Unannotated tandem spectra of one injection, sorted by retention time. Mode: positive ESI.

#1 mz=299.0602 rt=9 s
10-50%: 69.070; 111.080; 122.070; 139.112; 145.995; 174.894; 191.179; 201.220; 219.831; 294.318
50-100%: 71.085; 81.070; 97.101; 103.075; 117.090; 243.136; 253.158; 253.194

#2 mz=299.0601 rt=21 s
10-50%: 85.101; 137.058; 151.143; 226.108
50-100%: 95.085; 100.052; 103.075; 135.116; 149.130; 253.159; 257.153; 281.150

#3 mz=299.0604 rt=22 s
10-50%: 83.086; 89.902; 116.045; 123.080; 124.863; 145.972; 211.149; 215.107; 237.877; 239.144; 253.122; 264.854
50-100%: 71.086; 103.076; 109.102; 151.075; 281.118; 281.153

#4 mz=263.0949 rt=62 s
0-10%: 81.044; 122.071; 137.082; 142.086; 165.077; 176.106; 222.123; 231.125; 235.119; 245.091; 245.133
50-100%: 263.093

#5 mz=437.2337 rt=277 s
10-50%: 436.220
50-100%: 437.235

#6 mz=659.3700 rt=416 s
0-10%: 538.058
50-100%: 659.370

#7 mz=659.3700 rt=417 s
0-10%: 438.694
50-100%: 659.370

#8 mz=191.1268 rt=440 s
10-50%: 105.070; 131.086; 135.080; 145.065; 149.060; 149.096; 173.060
50-100%: 145.100; 163.075; 163.112; 173.095

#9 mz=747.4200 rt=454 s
50-100%: 746.420; 747.423

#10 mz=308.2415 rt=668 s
10-50%: 64.919; 92.860; 107.049; 108.052; 133.064; 134.068; 195.098; 202.063; 208.163; 227.060; 244.142; 280.131; 290.081; 290.113; 290.178; 291.160
50-100%: 175.111; 176.114

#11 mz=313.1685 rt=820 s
0-10%: 189.078
50-100%: 313.169

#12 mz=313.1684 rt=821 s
0-10%: 189.078
50-100%: 313.169

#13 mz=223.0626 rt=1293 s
0-10%: 203.050; 207.031; 214.987
10-50%: 217.065
50-100%: 223.065

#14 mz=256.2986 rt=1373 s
0-10%: 65.885
50-100%: 256.299

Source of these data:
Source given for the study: environmental samples
MS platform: LTQ Orbitrap Elite
Material: bulk seawater dissolved organic matter
Extract: solid phase extraction, PPL 200 mg
Project: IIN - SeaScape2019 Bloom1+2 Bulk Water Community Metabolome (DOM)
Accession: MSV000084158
